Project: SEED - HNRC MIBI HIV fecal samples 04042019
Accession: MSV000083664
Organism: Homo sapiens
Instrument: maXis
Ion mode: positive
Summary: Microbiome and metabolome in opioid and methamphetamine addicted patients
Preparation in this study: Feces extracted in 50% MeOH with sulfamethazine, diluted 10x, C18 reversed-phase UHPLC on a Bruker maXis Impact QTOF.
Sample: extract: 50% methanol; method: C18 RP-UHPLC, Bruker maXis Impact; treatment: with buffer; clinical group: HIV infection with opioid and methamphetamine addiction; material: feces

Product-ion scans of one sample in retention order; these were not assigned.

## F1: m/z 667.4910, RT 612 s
- LARGE (>50%): 667.491

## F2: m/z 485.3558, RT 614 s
- LARGE (>50%): 485.359 / 133.023
- MEDIUM (10-50%): 397.305
- SMALL (<10%): 134.025

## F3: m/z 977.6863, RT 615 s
- LARGE (>50%): 977.690
- SMALL (<10%): 309.279 / 485.356 / 974.743

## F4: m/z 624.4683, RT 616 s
- LARGE (>50%): 622.029
- MEDIUM (10-50%): 624.468 / 540.006
- SMALL (<10%): 477.989

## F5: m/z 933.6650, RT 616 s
- LARGE (>50%): 933.664
- SMALL (<10%): 309.275 / 929.709 / 310.285 / 485.355 / 930.717 / 147.081

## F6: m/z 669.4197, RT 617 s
- LARGE (>50%): 669.419 / 667.491

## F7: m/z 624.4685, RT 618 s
- LARGE (>50%): 622.028
- MEDIUM (10-50%): 540.006
- SMALL (<10%): 624.467

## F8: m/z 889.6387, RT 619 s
- LARGE (>50%): 889.637
- SMALL (<10%): 309.279 / 310.283 / 591.257 / 609.265 / 592.261 / 885.691 / 311.286 / 886.683

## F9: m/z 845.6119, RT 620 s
- LARGE (>50%): 845.612
- SMALL (<10%): 309.278 / 310.284 / 677.510

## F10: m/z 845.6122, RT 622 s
- LARGE (>50%): 845.611
- SMALL (<10%): 309.278 / 310.283 / 677.514 / 678.514 / 681.537 / 311.283

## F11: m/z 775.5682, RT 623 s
- LARGE (>50%): 775.568
- MEDIUM (10-50%): 637.483 / 309.280
- SMALL (<10%): 638.480 / 355.072 / 773.437 / 310.283 / 772.592 / 356.065 / 704.523

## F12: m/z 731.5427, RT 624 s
- LARGE (>50%): 731.544
- SMALL (<10%): 699.494 / 284.263 / 283.259 / 728.554
